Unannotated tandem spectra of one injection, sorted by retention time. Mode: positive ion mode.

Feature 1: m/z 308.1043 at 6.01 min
BEGIN PEAKS
58.994[400]
60.057[200]
66.084[200]
72.076[200]
76.025[999]
84.048[799]
101.062[400]
102.028[200]
104.036[200]
116.024[200]
130.056[200]
142.016[200]
144.016[599]
162.024[599]
165.938[200]
171.044[200]
175.886[200]
179.050[400]
187.037[200]
204.239[171]
205.911[200]
206.040[171]
206.767[171]
208.261[171]
212.852[200]
217.074[200]
217.977[599]
220.777[171]
221.268[171]
222.046[200]
227.234[171]
233.067[200]
241.093[171]
261.755[200]
283.950[200]
290.177[200]
END PEAKS

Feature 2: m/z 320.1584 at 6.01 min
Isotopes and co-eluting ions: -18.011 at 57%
BEGIN PEAKS
44.050[250]
57.013[214]
68.053[250]
76.025[250]
84.043[749]
85.010[250]
88.044[250]
97.070[250]
98.064[500]
99.083[250]
110.061[250]
114.063[250]
120.072[250]
128.075[500]
130.058[500]
136.108[250]
142.039[250]
143.999[250]
146.027[250]
147.076[250]
156.076[999]
164.041[250]
173.094[250]
179.052[250]
180.833[250]
183.093[250]
191.105[250]
196.810[250]
198.779[250]
229.062[250]
237.211[214]
243.096[250]
274.077[250]
285.121[250]
302.119[250]
303.001[250]
END PEAKS

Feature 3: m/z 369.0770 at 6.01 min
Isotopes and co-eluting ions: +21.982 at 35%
BEGIN PEAKS
83.085[108]
105.998[108]
128.078[108]
130.023[108]
130.947[108]
140.961[108]
156.976[217]
167.990[217]
168.944[108]
170.005[542]
173.983[108]
176.082[108]
180.875[108]
180.990[217]
183.986[999]
184.979[108]
186.098[108]
191.049[108]
192.048[108]
195.985[108]
198.026[108]
199.975[217]
201.052[217]
204.997[108]
209.063[108]
209.966[108]
211.993[108]
213.096[108]
237.056[217]
241.163[217]
252.069[217]
262.051[217]
264.068[217]
296.062[217]
323.065[217]
325.081[217]
END PEAKS

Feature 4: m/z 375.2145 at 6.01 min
BEGIN PEAKS
60.049[89]
70.068[356]
101.076[89]
104.048[89]
110.094[89]
112.088[178]
116.070[89]
129.106[89]
142.086[89]
143.041[89]
144.933[89]
148.940[89]
158.095[267]
172.121[89]
173.099[89]
173.999[89]
175.128[89]
183.053[89]
184.981[89]
191.045[267]
197.108[89]
204.134[89]
207.028[999]
210.001[89]
215.117[89]
220.005[356]
220.825[89]
227.116[89]
228.265[89]
239.155[178]
262.155[89]
263.744[89]
274.196[267]
285.048[89]
286.059[89]
369.217[178]
END PEAKS

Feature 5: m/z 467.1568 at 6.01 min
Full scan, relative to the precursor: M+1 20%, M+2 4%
BEGIN PEAKS
203.060[12]
287.087[47]
330.087[8]
335.100[31]
449.141[28]
467.158[999]
END PEAKS

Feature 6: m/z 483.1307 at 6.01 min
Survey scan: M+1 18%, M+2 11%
BEGIN PEAKS
56.032[35]
98.049[35]
120.072[35]
137.156[35]
142.836[35]
147.080[69]
156.085[35]
191.037[35]
192.887[35]
193.070[35]
240.831[35]
245.801[35]
247.799[35]
248.928[35]
271.010[35]
272.142[35]
283.347[35]
287.087[69]
307.108[35]
315.129[35]
326.794[35]
335.115[35]
337.104[69]
337.884[35]
345.174[30]
346.175[30]
347.015[30]
439.148[35]
448.923[35]
449.144[35]
452.208[35]
455.822[35]
464.210[35]
467.152[485]
479.665[35]
483.130[999]
END PEAKS

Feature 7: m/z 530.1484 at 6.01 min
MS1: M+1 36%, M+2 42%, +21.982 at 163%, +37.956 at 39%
BEGIN PEAKS
51.004[136]
54.962[136]
113.033[136]
118.091[136]
118.872[136]
121.094[272]
167.030[136]
182.797[136]
191.083[136]
197.841[136]
204.092[136]
207.026[136]
208.028[272]
240.794[136]
287.847[136]
298.150[136]
298.288[136]
303.723[136]
333.001[136]
334.737[136]
336.168[136]
346.094[136]
347.919[136]
353.102[272]
354.217[136]
357.013[136]
359.104[136]
359.218[136]
361.125[136]
362.087[911]
363.656[136]
375.078[136]
384.070[545]
398.166[136]
483.115[409]
530.150[999]
END PEAKS

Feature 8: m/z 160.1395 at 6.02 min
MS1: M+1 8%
BEGIN PEAKS
43.019[143]
44.051[85]
45.059[41]
55.057[999]
58.067[122]
59.051[338]
60.083[805]
83.051[499]
101.063[437]
END PEAKS

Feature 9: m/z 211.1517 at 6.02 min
BEGIN PEAKS
41.000[147]
43.005[147]
53.010[147]
55.055[736]
56.069[147]
58.067[294]
59.051[442]
60.084[736]
68.030[147]
72.087[147]
79.056[147]
80.051[442]
81.073[147]
82.068[147]
83.054[813]
84.084[880]
96.085[294]
101.065[589]
108.048[147]
110.101[442]
112.906[147]
114.923[147]
122.095[294]
123.089[294]
124.122[147]
135.172[147]
137.112[147]
139.118[147]
151.104[147]
152.137[999]
160.140[442]
167.159[147]
182.212[147]
186.908[147]
190.975[147]
193.960[147]
END PEAKS

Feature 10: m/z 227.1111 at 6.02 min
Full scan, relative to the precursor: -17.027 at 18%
BEGIN PEAKS
56.049[500]
68.030[500]
70.065[999]
77.873[500]
81.036[500]
84.084[500]
84.959[500]
95.059[500]
96.051[500]
97.049[500]
98.072[500]
105.044[500]
107.909[500]
110.078[500]
111.048[500]
113.040[500]
114.991[500]
116.074[999]
119.940[500]
124.011[999]
125.025[500]
135.097[999]
138.104[500]
149.057[500]
150.839[428]
152.104[500]
152.946[428]
153.896[428]
154.091[428]
155.199[428]
158.926[428]
159.907[428]
163.031[428]
165.045[500]
166.041[428]
168.150[500]
END PEAKS

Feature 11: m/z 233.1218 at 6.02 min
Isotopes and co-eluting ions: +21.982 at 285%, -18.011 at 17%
BEGIN PEAKS
55.060[48]
57.056[48]
71.050[48]
72.081[999]
81.069[96]
83.064[48]
85.032[48]
86.009[96]
98.980[48]
102.055[48]
113.993[48]
115.980[48]
116.088[48]
132.087[96]
156.109[41]
156.915[41]
158.059[41]
160.092[41]
162.117[41]
163.061[48]
165.989[41]
168.067[41]
171.081[41]
171.916[41]
174.086[48]
174.899[41]
177.223[41]
178.006[41]
178.124[41]
178.789[41]
180.118[41]
180.778[41]
183.007[48]
204.773[48]
228.150[48]
229.187[48]
END PEAKS

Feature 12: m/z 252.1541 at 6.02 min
BEGIN PEAKS
43.014[55]
58.067[111]
60.082[111]
72.082[111]
73.030[111]
86.101[55]
87.043[55]
94.065[55]
96.084[55]
98.068[55]
99.057[55]
101.063[111]
104.109[999]
110.061[55]
111.044[55]
126.031[55]
131.053[55]
132.105[276]
136.080[55]
138.992[55]
140.052[55]
144.055[55]
155.119[55]
156.058[55]
166.123[55]
168.063[55]
170.084[55]
171.820[55]
174.099[55]
179.101[111]
195.010[166]
196.966[55]
219.116[55]
223.981[55]
224.969[55]
229.979[55]
END PEAKS

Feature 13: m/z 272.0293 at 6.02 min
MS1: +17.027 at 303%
BEGIN PEAKS
57.071[359]
71.994[179]
75.025[179]
81.044[179]
83.060[359]
85.918[359]
92.024[179]
95.089[179]
95.948[179]
98.113[179]
104.115[179]
118.124[359]
125.077[179]
139.016[179]
139.975[179]
140.148[179]
140.998[179]
151.012[179]
153.019[179]
154.982[179]
156.046[179]
166.001[179]
166.993[179]
168.014[999]
168.990[179]
178.986[897]
179.976[179]
181.997[359]
182.987[179]
185.995[179]
187.156[179]
196.016[359]
197.995[179]
199.007[179]
200.005[179]
209.065[179]
END PEAKS

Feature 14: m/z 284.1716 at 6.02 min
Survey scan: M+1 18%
BEGIN PEAKS
58.998[164]
60.047[164]
70.065[999]
85.030[245]
86.101[245]
100.025[245]
101.046[164]
106.096[82]
110.076[245]
122.014[82]
123.081[82]
124.011[164]
125.006[245]
129.065[82]
130.125[164]
136.065[164]
138.040[82]
140.141[82]
142.029[82]
146.032[245]
150.136[82]
152.036[82]
152.975[82]
154.974[82]
156.057[82]
159.162[82]
166.068[245]
168.183[82]
172.045[82]
178.186[82]
179.129[82]
187.118[245]
198.985[164]
207.036[164]
213.130[164]
266.104[245]
END PEAKS

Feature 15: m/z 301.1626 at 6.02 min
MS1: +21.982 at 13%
BEGIN PEAKS
43.040[46]
56.027[46]
70.064[999]
73.031[46]
108.130[46]
116.071[46]
122.031[46]
123.064[46]
124.022[46]
125.047[46]
127.092[183]
132.014[46]
133.071[46]
133.982[46]
135.100[46]
136.077[46]
137.044[46]
141.105[137]
141.984[46]
151.159[46]
158.937[46]
166.052[46]
183.167[46]
184.074[91]
187.077[46]
192.091[46]
204.104[46]
221.071[46]
229.211[46]
237.162[46]
240.014[46]
243.940[46]
244.136[91]
247.292[46]
256.153[91]
264.086[46]
END PEAKS

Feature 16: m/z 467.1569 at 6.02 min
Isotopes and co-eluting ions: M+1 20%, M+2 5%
BEGIN PEAKS
70.067[8]
185.047[8]
203.069[12]
219.032[8]
287.087[51]
321.014[8]
335.105[31]
449.152[31]
467.158[999]
END PEAKS

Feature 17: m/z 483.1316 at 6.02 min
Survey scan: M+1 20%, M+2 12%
BEGIN PEAKS
69.095[28]
104.111[28]
104.972[28]
115.050[28]
127.091[28]
130.045[28]
136.047[28]
146.015[28]
147.081[56]
164.106[28]
182.083[28]
184.238[28]
191.023[28]
280.103[28]
284.080[28]
287.063[28]
296.079[56]
335.403[28]
337.112[56]
357.274[28]
380.053[28]
400.809[28]
449.140[56]
466.314[28]
467.167[808]
475.071[56]
483.133[999]
END PEAKS

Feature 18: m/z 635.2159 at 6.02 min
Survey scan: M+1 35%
BEGIN PEAKS
42.981[51]
134.053[51]
140.136[51]
159.001[51]
191.047[999]
207.014[51]
237.127[51]
244.140[51]
258.916[51]
274.137[51]
274.973[51]
279.243[51]
280.098[51]
296.076[51]
311.348[51]
314.354[51]
359.101[51]
367.353[51]
371.253[51]
373.194[51]
374.055[51]
383.161[102]
401.161[51]
427.682[51]
467.088[102]
472.083[51]
480.043[51]
483.124[204]
484.227[51]
484.732[51]
489.095[102]
494.165[51]
502.226[51]
511.923[51]
514.231[51]
622.986[102]
END PEAKS

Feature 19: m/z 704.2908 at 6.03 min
BEGIN PEAKS
141.070[69]
144.823[69]
186.089[69]
191.052[69]
200.043[69]
235.748[69]
258.093[69]
317.879[69]
334.812[69]
345.932[69]
359.085[69]
368.113[206]
369.028[69]
370.197[69]
377.119[69]
381.098[69]
390.086[69]
391.003[69]
404.438[69]
427.455[69]
434.990[69]
438.438[69]
466.545[69]
467.155[69]
476.094[69]
495.034[69]
504.875[69]
521.141[69]
526.964[69]
527.177[138]
536.169[879]
538.065[69]
543.084[69]
549.153[69]
558.151[275]
704.284[999]
END PEAKS

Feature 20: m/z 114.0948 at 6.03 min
BEGIN PEAKS
41.015[428]
42.035[500]
43.033[500]
44.052[999]
48.916[428]
52.048[428]
55.029[500]
62.964[428]
65.094[428]
69.010[999]
70.029[500]
71.036[428]
74.024[428]
74.886[428]
75.876[428]
77.040[500]
77.883[428]
79.057[428]
80.053[500]
82.064[428]
85.056[500]
88.090[428]
88.902[428]
91.966[428]
94.010[428]
94.942[428]
95.114[428]
97.070[428]
98.129[428]
103.044[428]
105.055[428]
105.850[428]
106.900[428]
109.055[428]
111.974[428]
END PEAKS

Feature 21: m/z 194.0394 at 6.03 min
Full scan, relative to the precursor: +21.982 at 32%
BEGIN PEAKS
41.945[428]
57.069[500]
58.994[428]
60.054[428]
62.082[428]
64.018[428]
66.001[428]
68.054[428]
68.976[428]
73.029[428]
77.053[428]
82.064[500]
85.896[428]
100.025[999]
119.967[500]
120.967[428]
132.941[428]
135.041[428]
135.893[428]
136.031[428]
140.936[428]
145.102[428]
148.048[999]
148.888[428]
149.065[500]
149.936[428]
150.064[500]
150.862[428]
152.064[428]
155.051[428]
159.080[428]
161.195[428]
165.180[428]
166.928[428]
167.130[428]
186.187[500]
END PEAKS

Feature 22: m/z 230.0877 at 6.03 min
BEGIN PEAKS
43.045[55]
53.025[55]
56.049[55]
58.066[999]
70.067[219]
71.070[55]
84.048[165]
122.071[55]
130.060[110]
132.909[55]
133.108[55]
143.026[47]
146.865[47]
153.105[47]
153.915[47]
154.065[47]
156.983[47]
157.110[47]
159.055[47]
160.089[47]
161.061[47]
162.878[47]
164.906[47]
166.843[47]
167.041[47]
168.072[55]
169.055[47]
172.056[55]
176.972[55]
178.978[47]
184.194[47]
188.867[47]
192.807[55]
194.101[47]
195.808[47]
212.956[55]
END PEAKS

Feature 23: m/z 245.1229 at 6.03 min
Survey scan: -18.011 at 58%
BEGIN PEAKS
56.964[89]
58.070[179]
61.902[89]
67.983[89]
70.067[446]
80.045[89]
84.050[357]
86.060[744]
87.047[89]
96.009[89]
97.994[179]
98.982[89]
101.010[89]
102.058[89]
102.975[179]
110.060[89]
114.042[179]
116.074[179]
124.008[999]
129.068[89]
132.071[593]
142.041[268]
153.835[77]
154.835[77]
156.090[77]
157.920[77]
159.075[77]
160.799[77]
162.029[77]
164.070[77]
180.123[89]
181.096[89]
184.996[179]
198.999[89]
200.974[89]
227.251[89]
END PEAKS

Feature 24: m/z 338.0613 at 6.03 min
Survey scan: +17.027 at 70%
BEGIN PEAKS
43.002[333]
54.050[333]
60.079[333]
67.923[333]
84.046[666]
85.039[666]
86.099[333]
102.059[333]
104.109[333]
108.001[333]
113.040[666]
130.053[333]
131.047[999]
143.028[333]
162.027[333]
183.091[333]
185.017[333]
186.974[666]
191.041[333]
192.044[666]
197.177[333]
219.032[333]
220.003[333]
221.023[333]
227.101[333]
239.174[333]
246.008[333]
254.285[333]
256.110[333]
263.018[666]
269.882[333]
271.697[333]
280.089[333]
284.699[333]
293.198[333]
296.224[333]
END PEAKS

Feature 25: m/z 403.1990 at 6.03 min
BEGIN PEAKS
44.050[327]
60.086[163]
73.084[163]
74.936[327]
84.046[163]
86.099[816]
91.897[327]
104.109[490]
114.057[163]
115.088[163]
125.002[327]
130.051[327]
143.085[327]
148.068[490]
156.081[163]
157.107[490]
175.108[163]
181.994[163]
184.079[327]
185.101[816]
191.043[327]
201.096[163]
201.973[163]
219.101[816]
221.032[327]
224.042[163]
227.983[163]
228.146[163]
234.038[163]
236.295[163]
249.135[327]
265.115[490]
283.122[999]
328.017[327]
367.127[327]
385.139[327]
END PEAKS

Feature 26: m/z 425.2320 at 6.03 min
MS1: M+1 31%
BEGIN PEAKS
57.897[200]
58.957[200]
86.103[200]
113.076[200]
116.848[200]
124.983[200]
140.083[200]
143.876[200]
147.076[400]
152.980[200]
156.076[200]
157.105[200]
178.055[200]
181.092[200]
185.095[400]
213.139[200]
219.101[200]
220.990[200]
231.042[200]
241.093[200]
245.140[200]
246.037[200]
257.741[200]
262.167[599]
265.115[200]
274.985[200]
278.124[200]
279.093[200]
296.132[400]
303.172[400]
338.204[400]
365.048[400]
366.056[400]
386.754[400]
408.195[400]
425.232[999]
END PEAKS

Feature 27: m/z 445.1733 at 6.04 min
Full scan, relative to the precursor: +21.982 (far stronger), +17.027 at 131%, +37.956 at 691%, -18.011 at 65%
BEGIN PEAKS
46.015[214]
86.094[250]
97.033[250]
104.109[999]
106.102[250]
139.935[250]
147.076[250]
168.099[250]
183.163[250]
184.079[250]
221.030[749]
280.101[999]
282.054[250]
296.088[250]
299.078[500]
324.096[250]
324.298[250]
332.163[250]
334.110[214]
335.388[214]
337.104[214]
339.048[214]
339.340[214]
339.975[214]
340.216[214]
341.035[214]
341.905[214]
342.748[214]
343.029[214]
348.000[250]
361.024[999]
367.189[250]
405.055[500]
407.179[250]
425.177[250]
428.362[250]
END PEAKS

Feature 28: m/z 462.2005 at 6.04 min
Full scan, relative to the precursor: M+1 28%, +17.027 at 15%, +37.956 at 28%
BEGIN PEAKS
57.029[128]
58.942[128]
69.038[128]
73.031[256]
84.051[128]
85.033[256]
86.103[256]
87.051[128]
97.027[999]
104.108[256]
115.042[512]
127.037[256]
133.059[256]
145.060[128]
147.066[384]
163.065[384]
165.987[128]
184.079[128]
187.064[256]
199.064[128]
202.823[128]
211.065[512]
213.061[128]
215.942[128]
217.071[128]
221.025[128]
223.076[128]
229.066[256]
241.084[256]
247.016[128]
259.092[256]
280.113[128]
295.117[512]
341.030[771]
402.981[853]
429.104[256]
END PEAKS

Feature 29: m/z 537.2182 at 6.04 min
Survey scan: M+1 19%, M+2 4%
BEGIN PEAKS
104.109[125]
221.027[81]
280.103[999]
537.221[34]
END PEAKS

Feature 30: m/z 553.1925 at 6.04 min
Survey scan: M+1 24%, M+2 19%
BEGIN PEAKS
104.111[156]
221.025[37]
237.001[75]
280.105[435]
296.079[999]
END PEAKS

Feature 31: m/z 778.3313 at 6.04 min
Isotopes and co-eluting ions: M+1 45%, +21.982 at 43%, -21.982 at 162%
BEGIN PEAKS
104.111[271]
138.136[37]
161.068[37]
177.060[37]
182.905[37]
207.044[37]
237.001[216]
276.275[37]
280.103[110]
296.081[999]
318.712[37]
319.158[37]
326.179[37]
335.782[37]
359.072[37]
404.854[37]
448.164[37]
464.138[37]
464.937[37]
467.301[37]
474.780[37]
480.465[37]
482.485[37]
485.168[73]
500.159[37]
515.771[37]
518.142[37]
523.534[37]
527.370[37]
529.063[270]
534.972[37]
536.159[37]
537.240[37]
610.210[73]
632.182[299]
778.324[602]
END PEAKS

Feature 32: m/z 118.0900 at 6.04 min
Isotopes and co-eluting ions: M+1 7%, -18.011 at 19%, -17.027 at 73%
BEGIN PEAKS
41.041[41]
43.022[32]
44.052[32]
55.057[999]
56.052[412]
57.036[32]
58.066[337]
59.052[261]
72.085[41]
83.054[53]
END PEAKS

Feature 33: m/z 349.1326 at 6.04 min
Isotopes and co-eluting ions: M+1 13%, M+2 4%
BEGIN PEAKS
76.024[143]
84.047[486]
114.039[34]
116.018[100]
126.058[77]
130.053[602]
142.036[784]
144.016[36]
153.072[42]
154.056[54]
162.029[85]
170.033[488]
171.082[999]
179.053[60]
199.062[85]
227.058[138]
229.070[76]
233.067[35]
245.065[237]
291.075[57]
END PEAKS

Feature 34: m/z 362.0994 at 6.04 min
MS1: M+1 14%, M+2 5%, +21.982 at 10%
BEGIN PEAKS
60.083[145]
71.072[68]
84.046[37]
86.099[999]
104.109[360]
105.111[34]
122.994[51]
125.003[195]
130.053[36]
135.012[65]
142.038[43]
166.068[333]
171.082[45]
179.025[160]
184.081[277]
184.973[31]
207.028[41]
221.023[61]
228.983[149]
254.998[44]
266.106[343]
266.999[209]
285.014[431]
344.089[585]
362.095[482]
END PEAKS

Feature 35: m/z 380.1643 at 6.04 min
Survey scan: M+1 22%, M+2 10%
BEGIN PEAKS
66.882[110]
71.075[110]
84.046[274]
86.099[519]
104.109[219]
105.038[110]
112.044[110]
113.045[219]
116.020[110]
122.994[55]
125.005[219]
128.111[55]
129.069[165]
130.055[999]
131.058[617]
144.016[165]
145.065[110]
162.027[932]
166.070[165]
177.060[219]
179.020[165]
184.079[219]
188.815[110]
216.076[219]
221.031[165]
228.985[110]
234.089[906]
236.087[110]
251.110[165]
266.106[219]
266.997[274]
280.105[110]
285.009[468]
305.128[165]
344.091[435]
362.100[605]
END PEAKS

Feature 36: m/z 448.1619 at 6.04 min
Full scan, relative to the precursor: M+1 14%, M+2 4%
BEGIN PEAKS
86.097[33]
104.111[271]
221.025[431]
280.101[999]
END PEAKS

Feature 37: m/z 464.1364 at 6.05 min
BEGIN PEAKS
86.103[33]
97.031[33]
104.112[452]
105.097[33]
118.156[33]
120.933[33]
121.146[33]
130.055[33]
139.158[33]
141.171[33]
186.941[33]
191.056[33]
198.991[65]
203.021[33]
221.027[304]
227.196[33]
234.294[33]
236.999[223]
256.076[33]
266.109[65]
267.835[33]
280.098[628]
281.016[33]
296.074[999]
306.792[33]
310.122[33]
313.987[33]
325.005[65]
331.009[33]
332.117[33]
332.688[33]
341.030[33]
342.035[33]
343.034[65]
354.969[33]
361.018[98]
END PEAKS

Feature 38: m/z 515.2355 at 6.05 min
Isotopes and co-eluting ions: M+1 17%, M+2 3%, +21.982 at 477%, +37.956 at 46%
BEGIN PEAKS
104.111[193]
258.120[999]
END PEAKS

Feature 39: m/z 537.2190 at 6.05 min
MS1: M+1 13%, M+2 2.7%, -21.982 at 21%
BEGIN PEAKS
104.109[119]
221.027[97]
280.103[999]
537.217[37]
END PEAKS

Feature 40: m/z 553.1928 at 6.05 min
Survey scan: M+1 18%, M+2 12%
BEGIN PEAKS
104.111[133]
237.001[71]
280.105[380]
296.076[999]
END PEAKS

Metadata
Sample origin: Homo sapiens
Mass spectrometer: ABI Sciex 6600 TripleTOF
Strain: MCF-7
Material: breast cancer cells
Genotype: YEATS9 knockdown
This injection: chromatography: Reversed phase; ACQUITY UPLC BEH Amide (100 x 2.1mm,1.7um); sample source: MCF-7 cell
Study: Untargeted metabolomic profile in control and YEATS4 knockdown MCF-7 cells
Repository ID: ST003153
